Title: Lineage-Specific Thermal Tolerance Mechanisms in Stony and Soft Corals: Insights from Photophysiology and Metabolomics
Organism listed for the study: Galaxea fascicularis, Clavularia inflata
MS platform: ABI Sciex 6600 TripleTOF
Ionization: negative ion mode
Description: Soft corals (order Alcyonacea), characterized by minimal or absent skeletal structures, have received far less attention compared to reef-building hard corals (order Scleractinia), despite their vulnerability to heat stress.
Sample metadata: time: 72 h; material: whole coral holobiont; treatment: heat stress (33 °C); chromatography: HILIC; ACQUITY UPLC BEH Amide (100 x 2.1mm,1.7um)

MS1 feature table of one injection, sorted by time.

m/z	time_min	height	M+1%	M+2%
236.870	6.59	2.1e6	-	-
242.873	6.59	2.0e6	-	-
239.871	6.59	1.8e6	-	-
162.894	6.59	9.9e5	-	-
503.162	6.59	9.7e5	-	-
416.051	6.59	4.8e5	-	-
240.871	6.60	4.5e6	-	-
365.032	6.60	1.4e6	-	-
159.894	6.60	6.3e5	-	-
99.020	6.63	9.4e6	-	-
163.025	6.64	6.6e6	7	-
463.012	6.64	8.1e5	-	-
628.986	6.64	7.0e5	-	-
173.047	6.64	4.7e5	-	-
117.021	6.65	1.2e6	-	-
164.035	6.66	5.8e5	-	-
613.008	6.67	8.2e5	46	-
359.015	6.68	8.3e5	-	-
343.037	6.69	5.4e5	36	-
236.990	6.70	8.9e5	-	-
749.236	6.70	7.0e5	46	-
79.030	6.72	4.1e6	-	-
531.005	6.72	5.9e5	42	-
282.948	6.75	1.3e6	-	-
424.960	6.75	6.7e5	-	-
364.951	6.75	5.2e5	-	-
200.945	6.76	1.9e6	-	-
260.954	6.76	1.3e6	-	-
134.000	6.76	1.1e6	-	-
165.019	6.76	1.0e6	-	-
276.931	6.76	7.0e5	-	-
342.957	6.76	6.8e5	-	-
118.942	6.77	1.7e6	-	-
191.020	6.77	1.0e6	-	-
254.857	6.77	4.9e5	-	-
106.041	6.78	6.4e6	-	-
205.000	6.78	1.8e6	-	-
236.884	6.79	6.0e6	-	-
314.864	6.79	5.2e6	-	-
336.859	6.79	4.8e6	-	-
434.814	6.79	4.4e6	-	-
179.883	6.79	4.1e6	-	-
456.811	6.79	3.4e6	-	-
330.842	6.79	3.2e6	-	-
178.951	6.79	3.1e6	16	15
450.791	6.79	2.0e6	-	-
576.758	6.79	1.8e6	-	-
254.894	6.79	1.7e6	-	-
336.846	6.79	1.4e6	-	-
218.905	6.79	1.4e6	-	-
316.860	6.79	1.4e6	-	-
260.840	6.79	1.4e6	-	-
276.918	6.79	7.6e5	-	-
338.854	6.79	6.8e5	-	-
292.895	6.79	5.5e5	-	-
257.845	6.79	5.2e5	-	-
176.917	6.80	7.6e6	-	-
91.030	6.80	7.2e6	-	-
97.959	6.80	4.9e6	-	-
195.927	6.80	3.1e6	-	-
82.030	6.80	3.1e6	-	-
118.942	6.80	2.4e6	-	-
79.957	6.80	1.9e6	-	-
261.836	6.80	1.0e6	-	-
86.025	6.80	1.0e6	-	-
134.047	6.80	9.1e5	-	-
360.805	6.80	7.9e5	-	-
734.650	6.80	7.6e5	-	-
142.041	6.80	7.4e5	-	-
183.031	6.80	7.0e5	-	-
178.913	6.80	6.3e5	-	-
254.949	6.80	5.7e5	-	-
198.919	6.80	5.3e5	-	-
112.923	6.80	4.9e5	-	-
996.528	6.80	4.8e5	-	-
358.841	6.81	4.7e6	-	-
380.823	6.81	3.7e6	-	-
358.828	6.81	3.3e6	14	18
112.015	6.81	3.3e6	-	-
126.970	6.81	3.0e6	-	-
116.025	6.81	3.0e6	-	-
103.015	6.81	2.1e6	-	-
642.698	6.81	1.8e6	-	-
374.806	6.81	1.5e6	-	-
598.740	6.81	1.4e6	-	-
636.687	6.81	1.0e6	-	-
614.703	6.81	1.0e6	-	-
494.755	6.81	9.0e5	-	-
833.605	6.81	6.7e5	-	-
121.004	6.81	6.6e5	-	-
898.565	6.81	6.0e5	-	-
691.680	6.81	6.0e5	-	-
500.775	6.83	8.5e6	-	-
740.669	6.83	3.4e6	-	-
762.648	6.83	2.9e6	-	-
784.627	6.83	1.9e6	-	-
882.595	6.83	1.7e6	-	-
1024.527	6.83	1.6e6	-	-
773.637	6.83	1.6e6	34	-
718.691	6.83	1.6e6	-	-
1002.546	6.83	1.5e6	-	-
904.577	6.83	1.4e6	-	-
912.561	6.83	1.3e6	-	-
1046.506	6.83	1.3e6	-	-
792.613	6.83	1.1e6	-	-
778.619	6.83	8.3e5	-	-
756.637	6.83	7.3e5	-	-
710.657	6.83	7.3e5	-	-
631.705	6.83	7.2e5	-	-
702.669	6.83	6.8e5	-	-
751.654	6.83	6.5e5	-	-
759.641	6.83	6.3e5	-	-
628.699	6.83	5.8e5	-	-
795.616	6.83	5.7e5	-	-
721.647	6.83	5.5e5	-	-
571.727	6.83	5.4e5	-	-
920.546	6.83	5.4e5	-	-
724.650	6.83	5.3e5	-	-
800.600	6.83	5.1e5	-	-
714.656	6.83	4.6e5	-	-
99.020	6.84	9.2e6	-	-
522.758	6.84	4.6e6	-	-
158.925	6.84	3.3e6	-	-
320.882	6.84	2.2e6	-	-
176.934	6.84	1.8e6	-	-
89.015	6.84	1.7e6	-	-
781.621	6.84	1.3e6	42	-
128.968	6.84	1.2e6	-	-
197.885	6.84	1.1e6	-	-
770.630	6.84	1.1e6	-	-
159.938	6.84	1.0e6	-	-
78.958	6.84	7.9e5	-	-
664.677	6.84	7.8e5	-	-
806.609	6.84	7.0e5	-	-
544.736	6.84	6.8e5	-	-
923.548	6.84	6.8e5	-	-
380.810	6.84	6.4e5	-	-
713.661	6.84	6.2e5	-	-
278.872	6.84	5.3e5	-	-
658.668	6.84	5.1e5	-	-
198.881	6.84	5.1e5	-	-
516.741	6.84	4.6e5	-	-
84.009	6.84	4.6e5	-	-
78.959	6.84	4.6e5	-	-
639.690	6.84	4.6e5	-	-
106.041	6.85	6.0e6	-	-
316.869	6.85	4.6e6	-	-
298.859	6.85	4.5e6	-	-
109.004	6.85	1.2e6	-	-
402.807	6.85	7.0e5	-	-
249.877	6.85	6.9e5	-	-
376.836	6.85	6.9e5	-	-
653.687	6.85	5.8e5	-	-
538.720	6.85	5.7e5	-	-
560.701	6.85	4.9e5	-	-
116.929	6.86	7.1e6	-	-
342.864	6.86	3.0e6	-	-
429.125	6.86	7.6e5	-	-
223.976	6.86	7.4e5	-	-
271.858	6.86	6.2e5	-	-
424.787	6.86	5.0e5	-	-
87.020	6.87	4.5e6	-	-
126.971	6.87	2.9e6	-	-
282.856	6.87	2.9e6	-	-
566.706	6.87	8.4e5	-	-
424.867	6.88	1.5e6	16	-
364.859	6.88	1.2e6	-	-
237.871	6.88	9.8e5	-	-
240.871	6.89	1.4e6	-	-
234.872	6.89	7.3e5	-	-
239.871	6.89	6.7e5	-	-
242.873	6.89	5.5e5	-	-
91.030	6.90	6.3e6	-	-
112.015	6.90	3.0e6	-	-
506.871	6.90	7.9e5	-	-
446.862	6.90	6.0e5	-	-
522.848	6.90	4.6e5	-	-
110.000	6.91	7.7e5	-	-
440.845	6.91	6.3e5	-	-
588.874	6.91	4.6e5	-	-
141.017	6.96	5.9e6	-	-
87.020	6.96	4.6e6	-	-
112.015	6.98	3.1e6	-	-
333.060	6.98	9.6e5	-	-
82.030	6.99	2.6e6	6	-
415.146	7.03	9.1e6	16	4
177.041	7.03	2.0e6	7	-
195.051	7.03	5.7e5	-	-
475.167	7.03	5.3e5	-	-
478.142	7.03	5.2e5	-	-
106.041	7.04	6.1e6	-	-
110.036	7.04	4.4e6	-	-
103.015	7.04	1.9e6	-	-
382.136	7.04	6.7e5	-	-
180.030	7.05	6.4e5	-	-
99.020	7.07	9.4e6	-	-
112.015	7.08	3.0e6	-	-
91.030	7.11	6.4e6	-	-
82.030	7.11	2.7e6	-	-
141.017	7.13	5.6e6	-	-
447.035	7.14	1.0e6	28	-
191.020	7.15	3.1e6	-	-
112.015	7.15	3.1e6	5	-
115.004	7.15	7.2e5	-	-
82.030	7.16	2.6e6	-	-
531.005	7.18	6.2e5	-	-
463.012	7.19	5.9e5	-	-
365.032	7.20	1.2e6	-	-
116.025	7.21	2.4e6	-	-
141.017	7.24	5.6e6	-	-
79.030	7.24	4.0e6	-	-
103.015	7.24	1.9e6	-	-
613.008	7.24	5.9e5	-	-
87.020	7.25	4.3e6	-	-
108.020	7.25	2.9e6	-	-
82.041	7.26	4.6e6	-	-
381.009	7.26	6.5e5	-	-
99.020	7.27	9.4e6	-	-
79.030	7.27	3.9e6	-	-
124.052	7.30	2.1e6	-	-
113.036	7.30	2.0e6	-	-
112.015	7.31	3.1e6	-	-
82.041	7.33	4.7e6	-	-
79.030	7.33	4.1e6	-	-
87.020	7.34	4.4e6	-	-
103.015	7.34	1.7e6	-	-
124.052	7.35	2.0e6	-	-
341.109	7.35	8.2e5	-	-
628.985	7.38	5.1e5	-	-
91.030	7.40	6.5e6	-	-
82.030	7.40	2.8e6	-	-
116.025	7.41	2.5e6	-	-
110.036	7.45	4.2e6	-	-
103.015	7.45	1.7e6	-	-
122.036	7.45	1.7e6	-	-
87.020	7.48	4.3e6	3	-
113.036	7.48	1.8e6	-	-
103.015	7.49	1.7e6	-	-
112.015	7.50	3.0e6	-	-
91.030	7.54	6.5e6	-	-
124.052	7.54	2.1e6	-	-
103.015	7.55	1.8e6	-	-
79.030	7.57	3.6e6	-	-
87.020	7.60	4.2e6	-	-
82.030	7.60	2.6e6	-	-
99.020	7.61	9.1e6	-	-
79.030	7.63	3.9e6	-	-
106.041	7.64	5.3e6	-	-
112.015	7.64	3.1e6	-	-
299.006	7.64	1.1e6	-	-
91.030	7.65	6.3e6	-	-
82.041	7.66	4.6e6	-	-
688.994	7.69	5.2e5	-	-
103.015	7.72	2.1e6	-	-
82.041	7.74	4.7e6	-	-
124.052	7.77	2.0e6	-	-
99.020	7.78	9.3e6	-	-
185.011	7.78	7.8e5	-	-
82.041	7.79	4.9e6	-	-
124.052	7.83	2.0e6	9	-
103.015	7.83	2.0e6	-	-
122.036	7.83	1.5e6	-	-
79.030	7.84	3.5e6	-	-
108.020	7.85	2.5e6	-	-
79.030	7.87	3.6e6	-	-
168.015	7.87	1.6e6	-	-
110.036	7.88	4.2e6	-	-
82.030	7.89	2.5e6	6	-
87.020	7.91	4.2e6	-	-
79.030	7.91	3.4e6	-	-
108.020	7.91	2.5e6	-	-
523.021	7.91	7.2e5	-	-
112.015	7.92	3.0e6	-	-
124.052	7.94	2.0e6	-	-
99.020	7.95	8.9e6	-	-
141.017	7.96	4.8e6	-	-
103.015	7.96	1.7e6	-	-
87.020	7.97	4.3e6	-	-
126.971	7.99	2.1e6	-	-
103.015	8.00	1.8e6	-	-
82.041	8.01	4.5e6	-	-
113.036	8.02	1.8e6	-	-
122.036	8.05	1.5e6	-	-
301.027	8.05	8.8e5	-	-
283.029	8.06	2.1e6	-	-
91.030	8.08	5.4e6	-	-
174.993	8.08	1.3e6	-	-
360.017	8.08	7.0e5	-	-
141.017	8.09	4.9e6	-	-
82.041	8.09	4.8e6	-	-
112.015	8.09	3.1e6	-	-
103.015	8.09	2.1e6	-	-
109.041	8.09	1.8e6	8	-
501.027	8.09	6.3e5	-	-
118.927	8.09	5.1e5	-	-
99.020	8.10	9.1e6	-	-
82.030	8.10	2.5e6	-	-
425.040	8.10	6.8e5	41	-
326.022	8.10	5.3e5	-	-
218.006	8.11	1.1e6	-	-
184.010	8.12	6.1e6	-	-
359.015	8.12	3.3e6	-	-
343.037	8.12	2.5e6	-	-
374.992	8.12	1.0e6	-	-
606.991	8.14	8.5e5	-	-
186.008	8.14	8.2e5	-	-
103.015	8.15	1.6e6	-	-
82.041	8.16	4.5e6	-	-
176.895	8.16	4.9e5	-	-
345.034	8.17	7.5e5	-	-
507.044	8.18	6.2e5	-	-
87.020	8.19	3.5e6	-	-
117.929	8.19	1.8e6	-	-
94.981	8.19	8.6e5	-	-
114.934	8.19	8.4e5	-	-
202.988	8.19	4.7e5	-	-
195.906	8.20	5.1e6	-	-
82.041	8.20	4.6e6	-	-
103.015	8.20	1.8e6	-	-
192.911	8.20	1.8e6	-	-
196.904	8.20	1.6e6	-	-
159.015	8.20	4.6e5	-	-
99.020	8.21	9.0e6	-	-
126.971	8.21	1.7e6	-	-
361.011	8.21	5.1e5	-	-
187.010	8.22	6.5e5	-	-
441.018	8.25	9.1e5	-	-
91.030	8.26	4.9e6	-	-
82.041	8.27	4.8e6	-	-
110.036	8.27	3.9e6	-	-
82.030	8.27	2.4e6	-	-
591.014	8.27	5.7e5	-	-
103.015	8.30	1.9e6	-	-
91.030	8.31	4.5e6	-	-
100.004	8.32	1.8e6	-	-
82.041	8.35	4.5e6	-	-
91.030	8.35	4.5e6	-	-
82.030	8.35	2.3e6	-	-
114.020	8.39	1.4e6	-	-
110.036	8.40	3.8e6	-	-
103.015	8.40	1.8e6	-	-
126.971	8.40	1.6e6	-	-
99.020	8.41	8.8e6	-	-
79.030	8.41	2.4e6	-	-
82.041	8.43	4.6e6	-	-
100.004	8.43	1.7e6	-	-
124.052	8.48	1.8e6	-	-
82.041	8.50	4.7e6	-	-
122.036	8.50	1.2e6	-	-
99.020	8.51	8.5e6	-	-
110.036	8.51	3.7e6	-	-
108.020	8.52	2.2e6	6	-
1067.891	8.52	9.2e5	75	-
91.030	8.56	3.9e6	-	-
110.036	8.56	3.7e6	-	-
87.020	8.57	3.4e6	-	-
818.262	8.58	1.8e6	82	-
100.004	8.58	1.8e6	-	-
165.019	8.58	1.5e6	-	-
103.015	8.59	1.8e6	-	-
99.020	8.60	8.4e6	-	-
899.289	8.60	1.2e6	81	-
82.041	8.61	4.7e6	-	-
117.929	8.61	1.2e6	-	-
115.051	8.62	2.1e6	-	-
96.970	8.62	1.4e6	-	-
103.015	8.63	2.0e6	-	-
260.963	8.63	5.4e5	-	-
82.030	8.66	2.2e6	-	-
99.020	8.67	8.7e6	-	-
100.004	8.67	1.9e6	-	-
124.052	8.67	1.7e6	-	-
122.036	8.67	1.1e6	-	-
108.020	8.68	2.1e6	-	-
117.929	8.68	1.3e6	-	-
110.036	8.69	3.7e6	-	-
96.970	8.69	1.6e6	-	-
91.030	8.70	3.4e6	-	-
87.020	8.71	3.0e6	-	-
124.052	8.71	1.7e6	-	-
114.020	8.71	1.4e6	-	-
82.041	8.72	4.8e6	-	-
82.030	8.73	1.9e6	-	-
99.020	8.74	8.5e6	-	-
75.009	8.74	2.3e6	-	-
100.004	8.76	1.9e6	-	-
115.051	8.77	2.3e6	-	-
103.015	8.78	1.8e6	-	-
122.036	8.78	1.1e6	-	-
87.020	8.79	2.8e6	-	-
113.036	8.79	1.6e6	-	-
78.959	8.79	1.2e6	-	-
99.020	8.83	8.5e6	-	-
100.004	8.84	1.9e6	-	-
122.036	8.84	1.0e6	-	-
178.960	8.84	4.8e5	-	-
96.970	8.86	1.8e6	-	-
82.041	8.87	4.9e6	-	-
110.036	8.88	3.6e6	-	-
113.036	8.88	1.6e6	-	-
